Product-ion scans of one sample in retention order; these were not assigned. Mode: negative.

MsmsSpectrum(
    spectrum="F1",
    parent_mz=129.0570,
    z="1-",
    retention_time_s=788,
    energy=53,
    msms=[(126.7804, 100), (95.2086, 92), (64.2717, 91), (91.9758, 87), (59.4325, 81), (63.1304, 81), (55.4230, 75), (62.0714, 71)]
)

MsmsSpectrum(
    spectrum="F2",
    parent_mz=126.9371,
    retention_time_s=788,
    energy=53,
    msms=[(82.9467, 100), (99.5390, 46), (109.7788, 45), (92.4445, 41), (51.3736, 35)]
)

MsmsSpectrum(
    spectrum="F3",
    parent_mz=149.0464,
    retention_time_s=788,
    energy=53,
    msms=[(149.0465, 100), (89.0249, 98), (90.8306, 82), (78.6537, 77)]
)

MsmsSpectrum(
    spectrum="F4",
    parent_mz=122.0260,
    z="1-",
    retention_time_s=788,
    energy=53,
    msms=[(122.0263, 100), (94.0306, 52), (107.0640, 42), (106.0086, 40)]
)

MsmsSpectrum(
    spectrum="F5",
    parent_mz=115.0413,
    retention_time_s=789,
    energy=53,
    msms=[(104.9932, 100), (93.8683, 93), (84.5243, 88), (60.1343, 84), (87.4671, 82), (88.5494, 78), (78.5903, 78), (69.6775, 72), (61.8977, 71), (57.1029, 68)]
)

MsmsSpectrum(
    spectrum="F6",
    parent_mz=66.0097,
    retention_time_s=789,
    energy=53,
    msms=[(66.0098, 100), (61.9023, 5), (53.0955, 5)]
)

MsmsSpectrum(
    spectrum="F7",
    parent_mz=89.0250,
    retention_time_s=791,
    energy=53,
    msms=[(89.0251, 100), (71.0140, 3), (87.0095, 2)]
)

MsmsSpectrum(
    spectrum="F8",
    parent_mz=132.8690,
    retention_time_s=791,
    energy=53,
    msms=[(132.8692, 100), (105.1189, 11), (71.0401, 10), (54.9384, 9)]
)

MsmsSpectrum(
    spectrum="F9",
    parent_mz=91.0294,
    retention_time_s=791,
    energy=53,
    msms=[(91.0289, 100), (79.6118, 57), (54.7439, 47), (51.0321, 38)]
)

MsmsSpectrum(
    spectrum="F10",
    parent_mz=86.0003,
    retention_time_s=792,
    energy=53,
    msms=[(86.0003, 100), (60.7829, 41), (74.6154, 39), (60.5877, 39), (50.2295, 34), (77.0367, 34)]
)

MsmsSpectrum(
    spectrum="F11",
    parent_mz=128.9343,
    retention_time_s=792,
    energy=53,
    msms=[(91.7566, 100), (120.1651, 91), (71.8422, 72), (78.8996, 65), (54.2928, 64), (55.8005, 62), (52.2907, 58), (50.2183, 54)]
)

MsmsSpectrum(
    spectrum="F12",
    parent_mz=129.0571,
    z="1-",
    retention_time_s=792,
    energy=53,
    msms=[(87.0570, 100), (85.0665, 93), (74.0248, 84), (86.8762, 66), (106.1236, 63), (85.9697, 59)]
)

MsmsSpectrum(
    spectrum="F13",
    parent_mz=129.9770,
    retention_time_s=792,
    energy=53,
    msms=[(61.9884, 100), (91.5707, 42), (97.5600, 41), (78.2332, 34), (55.0507, 31), (59.0753, 30)]
)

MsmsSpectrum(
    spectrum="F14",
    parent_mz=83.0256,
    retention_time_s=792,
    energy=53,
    msms=[(83.0256, 100), (61.3061, 67), (53.3218, 60), (62.3873, 60), (74.3036, 58), (75.9852, 57), (64.8497, 57)]
)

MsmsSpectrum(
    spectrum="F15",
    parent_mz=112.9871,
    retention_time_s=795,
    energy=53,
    msms=[(68.9958, 100), (85.0302, 29), (84.8850, 20), (69.1773, 18)]
)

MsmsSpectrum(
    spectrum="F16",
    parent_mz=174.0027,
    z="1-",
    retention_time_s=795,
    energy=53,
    msms=[(61.9883, 100), (131.0838, 10), (99.0180, 4), (62.8858, 4)]
)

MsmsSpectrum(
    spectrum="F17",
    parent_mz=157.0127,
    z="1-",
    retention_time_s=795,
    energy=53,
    msms=[(89.0251, 100), (91.9758, 27), (74.7639, 17), (109.5424, 16), (143.4415, 15), (75.8427, 14), (118.6866, 13), (69.7593, 12), (50.3725, 12), (55.8397, 11)]
)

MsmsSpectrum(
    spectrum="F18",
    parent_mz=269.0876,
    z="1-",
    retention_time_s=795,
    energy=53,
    msms=[(89.0250, 100), (121.1167, 43), (81.9928, 33), (72.9849, 32)]
)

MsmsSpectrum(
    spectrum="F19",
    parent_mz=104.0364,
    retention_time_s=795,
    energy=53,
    msms=[(74.0250, 100), (72.0092, 73), (91.9731, 63), (101.8744, 53), (57.9967, 48)]
)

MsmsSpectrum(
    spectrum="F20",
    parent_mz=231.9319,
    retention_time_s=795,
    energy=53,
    msms=[(161.2827, 100), (184.9391, 99), (58.5621, 92), (98.2864, 89), (145.9858, 87), (91.3550, 79), (53.9126, 76), (51.1585, 70)]
)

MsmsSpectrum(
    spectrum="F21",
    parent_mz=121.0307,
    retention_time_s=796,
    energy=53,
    msms=[(121.0309, 100), (96.0296, 26), (64.0619, 26), (111.1490, 22)]
)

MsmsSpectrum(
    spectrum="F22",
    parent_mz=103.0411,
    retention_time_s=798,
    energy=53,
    msms=[(59.0138, 100), (103.0413, 76), (73.0297, 48), (57.0344, 44)]
)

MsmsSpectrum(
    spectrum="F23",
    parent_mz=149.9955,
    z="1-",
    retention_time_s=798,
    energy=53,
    msms=[(136.3070, 100), (117.6204, 87)]
)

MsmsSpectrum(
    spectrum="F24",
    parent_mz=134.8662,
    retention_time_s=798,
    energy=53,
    msms=[(134.8667, 100), (75.0088, 44), (72.9933, 11), (94.0353, 10), (102.1258, 9)]
)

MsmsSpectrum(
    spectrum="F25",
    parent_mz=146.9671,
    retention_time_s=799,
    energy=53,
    msms=[(61.9883, 100), (89.0251, 14), (102.9498, 7), (112.9577, 6)]
)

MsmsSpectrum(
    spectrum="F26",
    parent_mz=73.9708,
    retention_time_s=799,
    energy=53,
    msms=[(52.2451, 100)]
)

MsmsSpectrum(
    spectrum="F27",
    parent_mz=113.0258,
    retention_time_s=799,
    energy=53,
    msms=[(68.9958, 100), (78.7184, 15), (52.9487, 11)]
)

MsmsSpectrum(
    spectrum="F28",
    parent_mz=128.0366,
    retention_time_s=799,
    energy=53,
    msms=[(128.0372, 100), (95.1322, 63), (91.9742, 50), (51.0752, 45)]
)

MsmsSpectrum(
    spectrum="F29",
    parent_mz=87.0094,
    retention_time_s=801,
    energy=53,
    msms=[(87.0092, 100), (59.4812, 16), (74.8409, 16)]
)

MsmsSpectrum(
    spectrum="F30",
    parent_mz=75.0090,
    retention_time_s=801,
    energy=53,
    msms=[(75.0089, 100), (57.6703, 10), (50.3046, 8), (51.2114, 8), (69.2013, 8)]
)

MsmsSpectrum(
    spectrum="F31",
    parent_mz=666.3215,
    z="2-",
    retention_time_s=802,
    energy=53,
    msms=[(666.3252, 100), (1319.6860, 24), (184.7874, 24), (753.9064, 23), (548.9114, 23), (184.0370, 22), (153.5458, 22), (211.8582, 21), (256.4333, 21), (387.1564, 21)]
)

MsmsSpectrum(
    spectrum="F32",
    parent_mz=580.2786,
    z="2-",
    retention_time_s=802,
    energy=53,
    msms=[(580.2812, 100), (88.0411, 40), (595.6367, 32), (244.5915, 31), (176.7198, 28), (184.8224, 27), (241.8325, 26), (90.2835, 25)]
)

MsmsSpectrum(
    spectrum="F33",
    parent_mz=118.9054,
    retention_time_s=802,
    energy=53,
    msms=[(91.9753, 100), (61.8634, 27), (93.7026, 26), (102.4121, 23), (56.6222, 21), (61.3040, 21), (60.8652, 20), (58.3432, 19), (54.1143, 18)]
)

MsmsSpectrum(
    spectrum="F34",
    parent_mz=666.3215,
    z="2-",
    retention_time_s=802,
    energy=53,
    msms=[(666.3192, 100), (98.4224, 29), (424.4509, 28), (145.7673, 26), (124.3620, 25), (93.1217, 25), (109.0182, 24)]
)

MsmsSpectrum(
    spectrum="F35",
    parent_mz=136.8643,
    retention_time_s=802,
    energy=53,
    msms=[(93.0353, 100), (136.8640, 64), (91.9761, 47), (88.9171, 22)]
)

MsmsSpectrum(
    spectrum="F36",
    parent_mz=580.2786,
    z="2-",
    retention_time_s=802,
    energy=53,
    msms=[(580.2804, 100), (91.9759, 74), (88.0410, 34), (279.1842, 33), (110.0263, 28), (1032.8798, 27), (311.2558, 26), (153.9772, 26), (398.7171, 25), (114.6959, 23)]
)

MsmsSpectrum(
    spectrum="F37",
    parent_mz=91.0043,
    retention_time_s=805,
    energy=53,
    msms=[(53.9463, 100), (53.9817, 66), (54.9551, 66)]
)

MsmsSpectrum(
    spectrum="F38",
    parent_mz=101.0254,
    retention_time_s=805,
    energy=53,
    msms=[(91.9772, 100), (91.9714, 77), (101.0249, 70), (73.0296, 68), (59.0137, 40), (98.0799, 39), (71.0141, 38), (70.9655, 31)]
)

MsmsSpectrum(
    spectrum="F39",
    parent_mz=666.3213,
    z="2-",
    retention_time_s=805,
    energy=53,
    msms=[(630.6302, 100), (657.8199, 99), (355.0945, 98), (426.1666, 96), (157.5165, 92), (389.9821, 89), (555.7552, 88), (96.0101, 84), (382.9506, 77), (139.5437, 73)]
)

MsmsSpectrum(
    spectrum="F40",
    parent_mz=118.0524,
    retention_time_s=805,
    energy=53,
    msms=[(74.0249, 100), (72.0092, 44), (71.7633, 24), (94.6334, 24), (52.5901, 24), (63.2459, 22), (60.6380, 22), (57.4759, 19)]
)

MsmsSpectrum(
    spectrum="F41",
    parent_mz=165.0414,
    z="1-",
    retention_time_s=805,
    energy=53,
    msms=[(75.0090, 100), (91.9727, 71), (165.0407, 35), (91.0037, 31), (59.0138, 30), (156.1929, 28)]
)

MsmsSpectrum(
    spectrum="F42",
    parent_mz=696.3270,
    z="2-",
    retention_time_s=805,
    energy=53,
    msms=[(696.3282, 100), (942.7865, 25), (875.8141, 24), (1277.1818, 21), (348.7866, 21), (474.3946, 21), (767.6577, 21), (246.2436, 19), (131.0835, 18), (156.0782, 18)]
)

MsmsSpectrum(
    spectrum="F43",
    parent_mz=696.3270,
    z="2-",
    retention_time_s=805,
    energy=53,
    msms=[(696.3241, 100), (131.0838, 53), (1114.6471, 44), (194.3661, 40), (916.6044, 40), (938.9574, 36), (131.9643, 33), (132.4907, 31)]
)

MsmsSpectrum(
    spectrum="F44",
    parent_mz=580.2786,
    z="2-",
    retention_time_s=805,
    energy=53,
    msms=[(88.0409, 100), (110.0259, 89), (571.7751, 72), (96.0097, 70), (228.8795, 69), (106.6196, 66), (281.2719, 66), (128.1941, 65), (80.8005, 64), (134.4637, 60)]
)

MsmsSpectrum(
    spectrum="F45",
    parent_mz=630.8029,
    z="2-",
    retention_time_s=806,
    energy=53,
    msms=[(630.8045, 100), (91.9724, 62), (91.9779, 60), (182.3312, 39), (1160.9353, 37), (676.1241, 34), (220.5159, 31), (166.1294, 31), (104.8407, 30), (168.6404, 30)]
)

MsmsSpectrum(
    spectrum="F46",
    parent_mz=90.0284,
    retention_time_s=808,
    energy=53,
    msms=[(90.0286, 100), (85.4577, 6), (51.2120, 5), (50.9554, 5)]
)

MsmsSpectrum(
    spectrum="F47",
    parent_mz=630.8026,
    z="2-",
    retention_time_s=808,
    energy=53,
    msms=[(630.8043, 100), (88.0408, 43), (96.0098, 31), (130.0633, 31), (110.0259, 18), (279.1826, 16), (621.8013, 15), (98.0253, 14), (181.0991, 11), (305.1607, 9)]
)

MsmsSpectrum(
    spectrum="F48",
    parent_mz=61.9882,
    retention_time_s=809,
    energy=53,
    msms=[(61.9882, 100)]
)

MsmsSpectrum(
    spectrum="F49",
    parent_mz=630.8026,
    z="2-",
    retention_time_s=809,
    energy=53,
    msms=[(88.0410, 100), (91.9764, 100), (130.0636, 47), (96.0101, 45), (110.0265, 42), (697.1264, 38), (1163.4409, 37), (257.7108, 30), (95.5480, 28), (228.6731, 27)]
)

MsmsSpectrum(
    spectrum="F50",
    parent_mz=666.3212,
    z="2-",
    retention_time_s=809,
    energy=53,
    msms=[(667.8282, 100), (132.9677, 47), (177.2313, 46), (138.6712, 41)]
)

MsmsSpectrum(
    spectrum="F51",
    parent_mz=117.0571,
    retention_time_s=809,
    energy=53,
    msms=[(99.9268, 100), (59.0137, 71), (89.0614, 62), (73.0293, 53), (60.0333, 50)]
)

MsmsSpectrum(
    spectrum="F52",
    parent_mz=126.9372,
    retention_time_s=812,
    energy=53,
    msms=[(82.9466, 100), (109.7347, 46), (56.9897, 34)]
)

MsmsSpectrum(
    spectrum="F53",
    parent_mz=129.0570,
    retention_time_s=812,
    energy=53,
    msms=[(91.9771, 100), (84.9430, 82), (129.0571, 79), (83.4891, 61), (108.7522, 61), (101.7165, 58), (56.6686, 56)]
)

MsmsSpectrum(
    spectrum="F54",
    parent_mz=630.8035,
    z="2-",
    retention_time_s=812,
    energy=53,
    msms=[(632.3078, 100), (88.0410, 61), (91.9728, 57), (130.0634, 50), (96.0102, 49), (957.9092, 26), (91.9780, 24), (90.0453, 23), (250.0970, 22), (765.0012, 21)]
)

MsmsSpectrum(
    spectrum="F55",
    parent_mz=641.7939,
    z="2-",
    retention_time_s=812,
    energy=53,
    msms=[(641.7944, 100), (718.8413, 55), (520.5326, 46), (930.2924, 44), (643.9030, 44), (164.8792, 43), (393.5227, 41), (276.1883, 41), (160.9822, 40), (92.0186, 39)]
)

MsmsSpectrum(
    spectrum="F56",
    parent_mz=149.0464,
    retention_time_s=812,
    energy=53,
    msms=[(89.0250, 100), (80.6099, 66), (61.4131, 59), (102.7057, 58), (52.5826, 51), (54.7873, 51)]
)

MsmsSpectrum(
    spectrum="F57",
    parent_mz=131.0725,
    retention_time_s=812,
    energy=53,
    msms=[(91.9752, 100), (131.0729, 54), (85.0664, 47), (67.9768, 29), (118.1006, 23)]
)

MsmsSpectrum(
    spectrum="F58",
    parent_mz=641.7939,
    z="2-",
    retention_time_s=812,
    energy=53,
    msms=[(212.2841, 100), (324.6994, 96), (462.2761, 96), (199.6962, 93), (175.7018, 88), (158.1476, 87), (118.7382, 83)]
)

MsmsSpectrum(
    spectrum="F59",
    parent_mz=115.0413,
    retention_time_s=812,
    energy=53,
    msms=[(59.7183, 100), (86.5837, 98), (77.4574, 97), (58.3145, 92), (60.5372, 89)]
)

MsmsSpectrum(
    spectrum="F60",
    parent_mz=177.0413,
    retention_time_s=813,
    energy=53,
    msms=[(149.3626, 100), (96.3611, 92), (146.3837, 92), (110.0424, 90), (80.8315, 82), (80.3481, 81), (85.4990, 80), (123.0193, 79)]
)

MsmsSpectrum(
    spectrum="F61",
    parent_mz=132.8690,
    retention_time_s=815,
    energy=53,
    msms=[(132.8692, 100), (115.0051, 16), (50.8958, 14), (71.0138, 14)]
)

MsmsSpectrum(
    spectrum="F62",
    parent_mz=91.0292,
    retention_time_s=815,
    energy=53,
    msms=[(91.0293, 100), (66.9122, 38), (58.7676, 35), (76.8289, 34), (80.2781, 34), (65.4812, 29)]
)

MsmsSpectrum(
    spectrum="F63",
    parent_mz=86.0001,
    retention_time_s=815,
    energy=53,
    msms=[(86.0002, 100), (71.8121, 42), (63.7627, 39), (72.6865, 39), (74.0183, 38)]
)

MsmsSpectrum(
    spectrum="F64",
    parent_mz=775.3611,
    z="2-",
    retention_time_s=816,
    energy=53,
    msms=[(775.3668, 100), (419.9789, 57), (131.0832, 44), (200.7681, 42), (200.1460, 42), (110.3849, 28)]
)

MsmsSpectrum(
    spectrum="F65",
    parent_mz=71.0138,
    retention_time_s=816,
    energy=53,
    msms=[(71.0140, 100), (67.1444, 46)]
)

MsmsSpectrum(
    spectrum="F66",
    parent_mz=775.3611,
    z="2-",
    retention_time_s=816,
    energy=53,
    msms=[(775.3708, 100), (757.8048, 22), (1500.1337, 21), (596.2254, 21), (587.6071, 20), (246.9407, 14), (187.7215, 13), (151.1842, 12), (172.9947, 11), (138.3747, 10)]
)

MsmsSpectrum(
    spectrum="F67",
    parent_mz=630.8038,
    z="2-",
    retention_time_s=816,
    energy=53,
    msms=[(632.3121, 100), (91.9768, 47), (632.8101, 46), (88.0413, 30), (599.1258, 27), (114.3793, 26), (1019.7401, 25), (129.8508, 24), (285.1548, 23), (297.8890, 22)]
)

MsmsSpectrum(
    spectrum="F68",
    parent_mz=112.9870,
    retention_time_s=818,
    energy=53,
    msms=[(68.9958, 100), (100.9765, 17), (85.0301, 17)]
)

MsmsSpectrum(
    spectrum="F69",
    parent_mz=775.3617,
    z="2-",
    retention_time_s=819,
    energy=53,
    msms=[(1093.9512, 100), (748.0240, 92), (706.1595, 87), (450.2853, 74), (237.9120, 71), (131.0833, 69), (192.8912, 53), (170.3077, 50)]
)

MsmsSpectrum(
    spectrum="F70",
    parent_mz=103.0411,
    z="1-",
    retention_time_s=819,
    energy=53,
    msms=[(74.0248, 100), (76.6994, 65), (91.9745, 56), (80.2365, 53), (72.0089, 50), (51.5003, 43), (52.1250, 41), (50.1145, 40)]
)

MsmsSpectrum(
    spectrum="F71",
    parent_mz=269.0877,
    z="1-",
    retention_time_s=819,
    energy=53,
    msms=[(255.0587, 100), (219.8203, 100), (252.8130, 91), (128.1355, 85), (80.0561, 64), (50.0359, 55)]
)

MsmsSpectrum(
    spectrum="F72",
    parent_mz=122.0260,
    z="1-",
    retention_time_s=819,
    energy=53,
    msms=[(122.0260, 100), (94.0308, 78), (91.9786, 77), (72.3856, 77), (93.1349, 75), (94.3489, 69), (54.1817, 66), (102.2598, 63), (110.5247, 61), (53.5439, 56)]
)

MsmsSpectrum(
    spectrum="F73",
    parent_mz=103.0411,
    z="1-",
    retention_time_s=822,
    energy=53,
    msms=[(59.0137, 100), (103.0410, 80), (57.0344, 69), (73.0297, 64), (90.0955, 35)]
)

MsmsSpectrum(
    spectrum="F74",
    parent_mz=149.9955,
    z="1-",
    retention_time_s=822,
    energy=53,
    msms=[(104.6724, 100), (149.9962, 87), (54.6301, 87), (83.2037, 85), (58.2542, 73), (52.2627, 72), (57.2260, 70)]
)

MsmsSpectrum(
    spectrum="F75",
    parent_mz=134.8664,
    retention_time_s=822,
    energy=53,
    msms=[(134.8667, 100), (75.0089, 48), (59.0135, 12), (89.0253, 11), (91.9719, 11), (74.0926, 9)]
)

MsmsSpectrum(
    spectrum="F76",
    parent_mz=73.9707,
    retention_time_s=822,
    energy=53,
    msms=[(57.1504, 100)]
)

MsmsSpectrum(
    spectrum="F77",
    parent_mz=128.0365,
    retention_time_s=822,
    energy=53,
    msms=[(128.0369, 100), (69.9755, 82), (59.9154, 63), (70.0988, 62)]
)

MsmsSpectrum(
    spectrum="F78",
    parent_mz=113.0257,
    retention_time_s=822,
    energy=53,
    msms=[(68.9958, 100), (85.0300, 30), (91.9757, 21)]
)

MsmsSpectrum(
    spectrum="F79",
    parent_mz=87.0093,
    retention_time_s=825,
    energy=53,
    msms=[(87.0093, 100), (84.0401, 25), (54.7732, 25), (68.9112, 22), (85.2928, 22), (67.3590, 20)]
)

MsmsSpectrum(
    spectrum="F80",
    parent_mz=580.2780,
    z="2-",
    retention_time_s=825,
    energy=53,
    msms=[(110.0254, 100), (242.5428, 94), (443.1951, 87), (620.5089, 87), (82.0305, 84), (312.3475, 82), (149.0526, 77), (94.7421, 75), (145.7437, 75), (90.5298, 70)]
)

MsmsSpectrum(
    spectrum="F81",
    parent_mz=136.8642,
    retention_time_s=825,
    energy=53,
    msms=[(136.8642, 100), (93.0353, 88), (91.9764, 70), (91.9712, 32), (111.0400, 24), (72.1054, 24)]
)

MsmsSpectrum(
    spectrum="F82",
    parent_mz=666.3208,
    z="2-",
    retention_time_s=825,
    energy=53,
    msms=[(666.3188, 100), (285.8524, 61), (657.0797, 57), (169.3551, 56), (411.4185, 56), (98.0858, 43), (94.9562, 42)]
)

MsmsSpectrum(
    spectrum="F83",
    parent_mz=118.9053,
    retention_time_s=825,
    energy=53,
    msms=[(91.9743, 100), (106.8806, 35), (94.7983, 31), (82.0910, 29), (53.3609, 29), (85.5598, 28), (52.7617, 26)]
)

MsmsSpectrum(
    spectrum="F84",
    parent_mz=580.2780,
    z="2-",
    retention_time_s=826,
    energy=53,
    msms=[(580.2802, 100), (89.4753, 79), (266.5475, 77), (272.6965, 72)]
)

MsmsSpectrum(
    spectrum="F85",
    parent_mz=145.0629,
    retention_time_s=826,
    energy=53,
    msms=[(93.2961, 100), (77.3916, 93), (129.4866, 89), (91.7545, 87), (111.5769, 83), (77.2837, 82), (50.4357, 72)]
)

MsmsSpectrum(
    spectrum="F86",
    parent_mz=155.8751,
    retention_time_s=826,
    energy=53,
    msms=[(57.9756, 100), (155.8748, 20), (93.0172, 19), (118.7102, 18), (95.5753, 17)]
)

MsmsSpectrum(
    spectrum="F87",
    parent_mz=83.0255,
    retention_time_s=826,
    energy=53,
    msms=[(83.0256, 100), (60.0950, 32), (69.2601, 32), (70.3068, 32), (59.4440, 30), (60.0916, 27), (53.4707, 26)]
)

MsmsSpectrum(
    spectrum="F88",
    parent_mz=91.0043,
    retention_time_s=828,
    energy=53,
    msms=[(74.6541, 100), (57.0556, 89), (65.3611, 81), (70.5355, 80), (56.6558, 77)]
)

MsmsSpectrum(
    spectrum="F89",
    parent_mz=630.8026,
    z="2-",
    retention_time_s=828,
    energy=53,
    msms=[(630.8053, 100), (621.7969, 23), (88.0412, 16), (130.0632, 15), (853.1431, 15), (947.5316, 15), (154.2427, 11), (240.4995, 10), (775.4594, 10), (162.8887, 10)]
)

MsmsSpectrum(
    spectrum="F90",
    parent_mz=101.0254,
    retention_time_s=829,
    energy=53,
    msms=[(91.9742, 100), (73.0297, 88), (59.0136, 75), (101.0256, 63)]
)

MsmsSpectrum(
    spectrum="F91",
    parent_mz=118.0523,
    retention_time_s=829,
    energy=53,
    msms=[(74.0249, 100), (72.0090, 54), (111.3581, 38), (66.3358, 36), (88.8337, 35), (88.9878, 35), (51.5241, 33)]
)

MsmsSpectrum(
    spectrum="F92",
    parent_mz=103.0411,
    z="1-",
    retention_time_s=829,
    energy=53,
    msms=[(101.0191, 100), (87.5879, 99), (53.3375, 94), (57.4703, 86), (69.4197, 83)]
)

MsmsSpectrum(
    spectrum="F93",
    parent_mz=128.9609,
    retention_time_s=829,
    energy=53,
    msms=[(84.9437, 100), (92.4495, 51), (74.2653, 50), (72.2809, 48), (54.3554, 47), (53.8484, 42), (54.4386, 41)]
)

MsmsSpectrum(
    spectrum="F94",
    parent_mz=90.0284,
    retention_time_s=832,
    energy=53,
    msms=[(90.0284, 100), (68.2970, 5), (72.0646, 5), (50.3523, 5), (86.8479, 5)]
)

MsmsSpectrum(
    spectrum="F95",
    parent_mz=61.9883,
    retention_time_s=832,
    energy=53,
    msms=[(61.9883, 100)]
)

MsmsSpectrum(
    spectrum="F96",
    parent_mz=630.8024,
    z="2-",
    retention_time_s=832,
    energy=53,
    msms=[(630.8003, 100), (88.0407, 56), (130.0632, 48), (96.0099, 48), (279.1830, 35), (667.0673, 31), (621.3041, 29), (188.7943, 29), (208.1452, 28), (221.8228, 28)]
)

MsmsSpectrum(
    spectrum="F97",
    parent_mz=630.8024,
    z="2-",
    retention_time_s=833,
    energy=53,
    msms=[(130.0639, 100), (408.0603, 85), (258.1626, 80), (238.5176, 75), (118.1418, 69)]
)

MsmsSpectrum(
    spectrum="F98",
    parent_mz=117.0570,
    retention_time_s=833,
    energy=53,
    msms=[(99.9267, 100), (66.9920, 55), (61.9661, 50)]
)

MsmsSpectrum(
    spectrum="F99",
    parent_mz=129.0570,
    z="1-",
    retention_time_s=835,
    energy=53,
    msms=[(124.8168, 100), (69.4694, 99), (52.9777, 93)]
)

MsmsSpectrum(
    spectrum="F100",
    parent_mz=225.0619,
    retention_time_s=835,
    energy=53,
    msms=[(180.0095, 100), (136.9295, 88), (75.0014, 71), (63.0133, 71), (69.9519, 65)]
)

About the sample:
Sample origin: Rattus norvegicus
Acquired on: Thermo Q Exactive Orbitrap
Material: serum
Time: 3 weeks treatment
Health: control (group housed)
Treatment: fluoxetine
Dose: 15 mg/kg/day
Run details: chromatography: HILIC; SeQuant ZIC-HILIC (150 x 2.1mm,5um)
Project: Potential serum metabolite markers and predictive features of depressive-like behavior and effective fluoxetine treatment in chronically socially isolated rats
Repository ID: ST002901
